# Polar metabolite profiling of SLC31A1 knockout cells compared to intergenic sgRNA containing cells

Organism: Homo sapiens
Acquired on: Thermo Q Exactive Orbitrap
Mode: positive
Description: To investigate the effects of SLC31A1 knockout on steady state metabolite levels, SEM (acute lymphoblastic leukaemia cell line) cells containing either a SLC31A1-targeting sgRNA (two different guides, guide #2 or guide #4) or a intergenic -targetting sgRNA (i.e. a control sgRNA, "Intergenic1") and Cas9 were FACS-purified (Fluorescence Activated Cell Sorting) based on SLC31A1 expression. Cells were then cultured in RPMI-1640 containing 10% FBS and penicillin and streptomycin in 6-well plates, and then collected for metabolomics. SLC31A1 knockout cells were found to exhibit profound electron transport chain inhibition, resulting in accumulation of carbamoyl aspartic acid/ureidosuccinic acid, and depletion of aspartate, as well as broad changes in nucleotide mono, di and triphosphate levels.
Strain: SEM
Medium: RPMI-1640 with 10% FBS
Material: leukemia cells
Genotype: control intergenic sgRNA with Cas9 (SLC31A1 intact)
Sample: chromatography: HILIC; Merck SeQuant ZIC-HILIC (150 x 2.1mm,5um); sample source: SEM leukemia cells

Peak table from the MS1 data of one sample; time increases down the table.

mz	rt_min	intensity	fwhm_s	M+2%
149.035	8.28	3.9e5	10	-
204.063	8.28	2.7e5	10	-
109.040	8.28	2.4e5	10	-
227.066	8.28	2.2e5	38	-
221.065	8.28	2.0e5	12	-
406.131	8.28	1.3e5	21	-
370.987	8.28	1.3e5	6	-
214.058	8.28	1.3e5	8	-
211.071	8.28	1.2e5	64	-
236.150	8.30	5.7e5	13	-
247.129	8.30	5.5e5	10	-
216.050	8.30	5.3e5	10	-
211.019	8.30	4.0e5	18	-
276.071	8.30	3.9e5	15	-
281.026	8.30	2.4e5	9	-
163.071	8.30	1.9e5	18	-
212.081	8.30	1.9e5	30	-
186.053	8.30	1.5e5	10	-
147.080	8.30	1.3e5	72	-
286.092	8.30	1.2e5	21	-
293.035	8.30	1.1e5	6	-
169.061	8.32	6.3e5	13	-
361.054	8.32	3.5e5	8	-
151.050	8.32	3.0e5	10	-
260.076	8.32	2.5e5	33	-
257.077	8.32	2.5e5	29	-
303.081	8.32	2.4e5	10	-
279.118	8.32	1.6e5	18	-
198.040	8.32	1.3e5	6	-
362.108	8.32	1.2e5	17	-
178.071	8.34	9.0e5	12	-
194.118	8.34	6.6e5	191	-
186.076	8.34	6.5e5	12	-
180.087	8.34	5.5e5	12	-
248.076	8.34	3.8e5	21	-
350.107	8.34	3.7e5	12	-
266.087	8.34	3.4e5	21	-
140.071	8.34	3.0e5	12	-
354.083	8.34	2.9e5	8	-
356.099	8.34	2.9e5	12	-
332.097	8.34	2.6e5	22	-
209.092	8.34	2.5e5	12	-
126.055	8.34	1.8e5	36	-
316.102	8.34	1.7e5	32	-
164.092	8.34	1.6e5	32	-
220.133	8.34	1.6e5	105	-
191.081	8.34	1.5e5	14	-
173.038	8.34	1.5e5	16	-
379.030	8.34	1.4e5	13	-
355.072	8.34	1.4e5	9	-
242.077	8.34	1.3e5	14	-
304.102	8.34	1.2e5	39	-
296.097	8.34	1.1e5	7	-
285.071	8.34	1.1e5	6	-
262.049	8.36	4.6e5	12	-
326.088	8.36	4.4e5	9	-
363.070	8.36	4.3e5	9	-
164.055	8.36	4.0e5	54	-
344.090	8.36	3.5e5	10	-
178.050	8.36	3.2e5	15	-
358.114	8.36	3.0e5	7	-
362.074	8.36	1.9e5	7	-
183.040	8.36	1.9e5	25	-
366.115	8.36	1.9e5	7	-
150.055	8.36	1.6e5	18	-
371.049	8.36	1.5e5	10	-
325.092	8.36	1.3e5	5	-
361.208	8.36	1.3e5	15	-
786.597	8.36	1.1e5	53	-
134.045	8.36	1.1e5	16	-
328.104	8.38	1.1e6	8	-
333.059	8.38	1.0e6	8	-
173.021	8.38	7.5e5	8	-
189.037	8.38	7.4e5	10	-
160.060	8.38	6.2e5	10	-
227.102	8.38	6.0e5	15	-
98.984	8.38	4.7e5	9	-
413.126	8.38	4.3e5	10	-
128.034	8.38	3.6e5	42	-
331.044	8.38	3.1e5	10	-
327.108	8.38	2.9e5	8	-
332.063	8.38	2.8e5	8	-
285.013	8.38	2.5e5	9	-
150.076	8.38	2.2e5	14	-
349.019	8.38	2.1e5	8	-
305.067	8.38	1.5e5	5	-
367.029	8.38	1.3e5	8	-
344.064	8.38	1.2e5	5	-
202.071	8.40	1.1e6	30	-
291.118	8.40	2.9e5	23	-
297.097	8.40	2.9e5	8	-
349.033	8.40	2.9e5	8	-
140.011	8.40	2.5e5	9	-
216.075	8.40	2.2e5	14	-
293.067	8.40	2.2e5	7	-
145.100	8.40	2.2e5	5	-
212.081	8.40	2.2e5	5	-
126.091	8.40	2.0e5	72	-
281.067	8.40	1.7e5	5	-
288.070	8.40	1.5e5	42	-
334.113	8.40	1.3e5	17	-
413.062	8.40	1.3e5	5	-
163.079	8.40	1.2e5	21	-
400.124	8.40	1.1e5	6	-
303.049	8.41	1.0e6	9	-
106.086	8.41	7.2e5	16	-
203.102	8.41	7.1e5	17	-
275.087	8.41	4.9e5	18	-
319.022	8.41	3.5e5	8	-
276.107	8.41	2.6e5	14	-
259.092	8.41	2.3e5	27	-
302.052	8.41	2.1e5	9	-
231.061	8.41	1.7e5	9	-
337.019	8.41	1.4e5	6	-
472.239	8.41	1.3e5	10	-
355.041	8.41	1.2e5	9	-
251.000	8.41	1.1e5	105	-
190.071	8.43	9.2e5	27	-
90.055	8.43	8.3e5	16	-
166.061	8.43	4.9e5	10	-
226.082	8.43	3.3e5	12	-
163.050	8.43	1.9e5	10	-
405.107	8.43	1.7e5	25	-
244.179	8.43	1.6e5	10	-
231.049	8.43	1.5e5	9	-
320.097	8.43	1.4e5	23	-
290.087	8.43	1.4e5	28	-
284.076	8.43	1.2e5	7	-
181.061	8.45	6.9e5	12	-
132.065	8.45	6.3e5	15	-
235.092	8.45	6.2e5	29	-
216.087	8.45	3.3e5	23	-
212.056	8.45	3.1e5	28	-
147.076	8.45	2.8e5	13	-
148.050	8.45	1.7e5	9	-
325.031	8.45	1.6e5	6	-
161.071	8.45	1.6e5	10	-
392.118	8.45	1.4e5	29	-
226.180	8.45	1.4e5	78	-
274.032	8.45	1.3e5	17	-
162.055	8.45	1.3e5	10	-
301.102	8.45	1.2e5	9	-
300.994	8.45	1.1e5	7	-
319.005	8.47	1.1e6	13	-
170.129	8.47	8.4e5	20	-
190.050	8.47	5.1e5	13	-
138.055	8.47	4.6e5	13	-
239.103	8.47	3.1e5	10	-
680.477	8.47	2.3e5	140	-
246.097	8.47	2.1e5	20	-
261.072	8.47	1.9e5	17	-
218.079	8.47	1.5e5	8	-
340.977	8.47	1.4e5	14	-
198.076	8.47	1.4e5	12	-
322.058	8.47	1.3e5	8	-
181.008	8.47	1.2e5	5	-
166.050	8.49	7.8e5	10	-
245.078	8.49	5.8e5	15	-
215.055	8.49	4.0e5	31	-
266.063	8.49	3.8e5	9	-
305.001	8.49	3.3e5	13	-
325.008	8.49	2.6e5	13	-
115.050	8.49	2.3e5	12	-
219.086	8.49	2.2e5	27	-
263.000	8.49	2.0e5	18	-
221.092	8.49	1.8e5	12	-
306.014	8.49	1.6e5	25	-
332.075	8.49	1.6e5	7	-
244.092	8.51	7.7e5	9	-
212.103	8.51	6.2e5	22	-
208.060	8.51	5.6e5	12	-
208.081	8.51	4.0e5	33	-
174.088	8.51	3.1e5	10	-
244.064	8.51	2.9e5	12	-
244.102	8.51	2.4e5	7	-
148.039	8.51	2.2e5	10	-
120.044	8.51	2.1e5	13	-
212.112	8.51	2.1e5	13	-
134.060	8.51	1.8e5	9	-
134.081	8.51	1.5e5	15	-
136.062	8.51	1.4e5	9	-
180.065	8.51	1.3e5	7	-
259.062	8.51	1.2e5	20	-
188.092	8.51	1.2e5	15	-
196.073	8.53	1.1e6	12	-
240.142	8.53	4.7e5	76	-
172.060	8.53	4.1e5	76	-
272.075	8.53	3.0e5	34	-
333.081	8.53	2.6e5	18	-
172.024	8.53	2.5e5	9	-
124.039	8.53	2.3e5	18	-
365.206	8.53	2.3e5	67	-
312.071	8.53	2.2e5	12	-
287.075	8.53	1.7e5	18	-
264.107	8.53	1.6e5	38	-
158.045	8.53	1.5e5	42	-
176.055	8.53	1.4e5	32	-
388.104	8.53	1.4e5	12	-
241.082	8.53	1.3e5	38	-
183.099	8.53	1.3e5	10	-
171.040	8.53	1.2e5	15	-
194.102	8.53	1.2e5	31	-
664.455	8.53	1.1e5	23	-
282.118	8.53	1.1e5	9	-
215.094	8.55	3.7e5	53	-
324.015	8.55	2.4e5	15	-
315.069	8.55	2.3e5	54	-
162.040	8.55	2.2e5	20	-
182.045	8.55	1.9e5	32	-
228.123	8.55	1.6e5	37	-
198.112	8.55	1.6e5	205	-
195.088	8.55	1.5e5	29	-
375.089	8.55	1.3e5	20	-
244.118	8.55	1.2e5	74	-
255.048	8.55	1.1e5	7	-
186.040	8.55	1.1e5	36	-
180.102	8.55	1.1e5	22	-
270.060	8.55	1.1e5	21	-
440.942	8.55	1.1e5	20	-
142.050	8.57	4.6e5	30	-
302.098	8.57	2.3e5	12	-
322.106	8.57	1.9e5	10	-
348.054	8.57	1.6e5	8	-
262.144	8.57	1.3e5	56	-
345.080	8.57	1.2e5	24	-
236.113	8.57	1.1e5	6	-
182.033	8.57	1.0e5	16	-
258.044	8.59	5.4e5	9	-
200.055	8.59	5.1e5	15	-
246.061	8.59	4.5e5	10	-
161.096	8.59	2.2e5	112	-
257.048	8.59	1.4e5	10	-
347.058	8.59	1.4e5	14	-
366.032	8.59	1.1e5	6	-
353.099	8.59	1.1e5	8	-
315.080	8.59	1.1e5	13	-
192.086	8.61	6.7e5	15	-
499.056	8.61	5.6e5	9	-
147.040	8.61	5.5e5	10	-
168.069	8.61	4.1e5	53	-
319.042	8.61	3.2e5	14	-
212.175	8.61	2.9e5	18	-
336.021	8.61	2.7e5	9	-
288.055	8.61	1.9e5	8	-
256.081	8.61	1.4e5	53	-
293.010	8.61	1.4e5	13	-
305.097	8.61	1.1e5	23	-
258.058	8.63	8.6e5	23	-
717.059	8.63	7.6e5	9	-
444.056	8.63	5.1e5	9	-
298.113	8.63	4.9e5	12	-
501.054	8.63	4.4e5	8	-
227.055	8.63	4.3e5	13	-
448.050	8.63	4.2e5	8	-
245.065	8.63	3.7e5	13	-
155.034	8.63	3.7e5	17	-
263.076	8.63	3.7e5	13	-
209.044	8.63	3.2e5	14	-
214.032	8.63	3.2e5	8	-
177.043	8.63	2.8e5	9	-
191.066	8.63	2.7e5	12	-
179.040	8.63	2.7e5	9	-
233.066	8.63	2.5e5	14	-
157.049	8.63	2.3e5	12	-
391.052	8.63	2.3e5	8	-
342.043	8.63	2.2e5	8	-
393.050	8.63	2.2e5	9	-
173.044	8.63	2.1e5	29	-
707.074	8.63	2.1e5	6	-
264.071	8.63	1.8e5	30	-
226.107	8.63	1.5e5	83	-
495.062	8.63	1.5e5	8	-
152.034	8.63	1.4e5	43	-
405.062	8.63	1.3e5	13	-
210.061	8.63	1.3e5	6	-
721.053	8.63	1.3e5	6	-
283.049	8.63	1.3e5	7	-
121.028	8.63	1.3e5	15	-
563.110	8.63	1.1e5	6	-
234.061	8.63	1.1e5	14	-
364.016	8.63	1.0e5	6	-
203.055	8.65	9.2e5	13	-
446.053	8.65	7.4e5	7	-
709.071	8.65	7.3e5	9	-
338.050	8.65	7.0e5	8	-
174.040	8.65	6.1e5	12	-
156.029	8.65	5.9e5	16	-
340.046	8.65	5.5e5	9	-
497.059	8.65	4.5e5	7	-
336.053	8.65	4.3e5	8	-
719.056	8.65	3.3e5	9	-
174.998	8.65	3.1e5	12	-
503.050	8.65	2.5e5	9	-
197.045	8.65	2.4e5	15	-
285.046	8.65	2.3e5	8	-
442.059	8.65	2.0e5	12	-
146.045	8.65	2.0e5	15	-
450.047	8.65	1.9e5	6	-
113.023	8.65	1.7e5	12	-
156.984	8.65	1.6e5	14	-
287.044	8.65	1.6e5	7	-
660.062	8.65	1.5e5	5	-
662.060	8.65	1.5e5	7	-
236.998	8.65	1.4e5	9	-
219.050	8.65	1.3e5	13	-
552.059	8.65	1.3e5	8	-
240.049	8.65	1.3e5	10	-
183.029	8.65	1.2e5	9	-
605.061	8.65	1.2e5	5	-
125.023	8.65	1.1e5	12	-
218.066	8.66	9.5e5	15	-
262.092	8.66	6.3e5	29	-
130.050	8.66	4.8e5	32	-
143.034	8.66	3.6e5	13	-
185.044	8.66	3.2e5	15	-
167.034	8.66	3.1e5	17	-
319.076	8.66	2.0e5	13	-
449.038	8.66	1.9e5	13	-
151.039	8.66	1.8e5	14	-
139.039	8.66	1.6e5	17	-
171.029	8.66	1.6e5	8	-
198.011	8.66	1.4e5	13	-
450.023	8.66	1.2e5	8	-
257.066	8.66	1.2e5	14	-
238.092	8.68	7.0e5	12	-
236.014	8.68	6.8e5	17	-
263.087	8.68	6.4e5	25	-
213.087	8.68	5.5e5	12	-
314.084	8.68	3.9e5	9	-
292.102	8.68	3.8e5	17	-
265.103	8.68	2.8e5	28	-
291.068	8.68	2.6e5	9	-
179.034	8.68	1.9e5	12	-
221.065	8.68	1.9e5	15	-
312.092	8.68	1.7e5	10	-
219.088	8.68	1.6e5	9	-
302.086	8.68	1.3e5	59	-
161.056	8.68	1.3e5	39	-
201.039	8.68	1.3e5	12	-
206.066	8.70	8.8e5	8	-
274.092	8.70	7.8e5	14	-
285.058	8.70	7.8e5	8	-
148.060	8.70	6.7e5	31	-
213.094	8.70	4.8e5	32	-
323.071	8.70	4.0e5	10	-
205.118	8.70	2.2e5	14	-
187.108	8.70	2.1e5	14	-
401.048	8.70	1.8e5	7	-
338.341	8.70	1.7e5	32	-
134.019	8.70	1.7e5	13	-
165.066	8.70	1.6e5	16	-
277.179	8.70	1.4e5	65	-
228.050	8.70	1.4e5	20	-
216.098	8.70	1.2e5	16	-
301.032	8.70	1.2e5	5	-
322.075	8.70	1.1e5	5	-
254.065	8.70	1.1e5	8	-
183.076	8.72	9.2e5	15	-
112.039	8.72	5.1e5	10	-
197.056	8.72	3.9e5	20	-
168.065	8.72	3.6e5	35	-
401.214	8.72	3.5e5	17	-
277.199	8.72	3.4e5	104	-
212.081	8.72	2.6e5	16	-
275.135	8.72	2.5e5	10	-
263.123	8.72	2.0e5	12	-
273.058	8.72	1.9e5	35	-
271.092	8.72	1.8e5	22	-
220.095	8.72	1.8e5	15	-
251.988	8.72	1.6e5	21	-
398.064	8.72	1.1e5	7	-
268.102	8.72	1.1e5	15	-
195.076	8.72	1.0e5	15	-
373.207	8.72	1.0e5	7	-
375.198	8.74	5.3e5	9	-
332.146	8.74	3.8e5	9	-
332.095	8.74	2.7e5	10	-
122.024	8.74	2.6e5	8	-
250.988	8.74	2.3e5	13	-
275.123	8.74	2.1e5	13	-
317.181	8.74	2.0e5	8	-
287.087	8.74	1.9e5	12	-
167.081	8.74	1.6e5	30	-
261.121	8.74	1.5e5	7	-
328.113	8.76	1.7e5	7	-
230.113	8.76	1.6e5	12	-
310.049	8.76	1.4e5	32	-
122.081	8.76	1.1e5	7	-
395.015	8.78	1.6e5	20	-
170.045	8.80	7.4e5	14	-
228.196	8.80	4.7e5	265	-
124.073	8.80	3.7e5	12	-
310.113	8.80	3.5e5	16	-
137.071	8.80	3.1e5	24	-
100.039	8.80	2.5e5	31	-
268.036	8.80	1.6e5	6	-
219.174	8.80	1.2e5	8	-
259.025	8.80	1.1e5	6	-
194.102	8.80	1.1e5	13	-
218.113	8.82	7.7e5	13	-
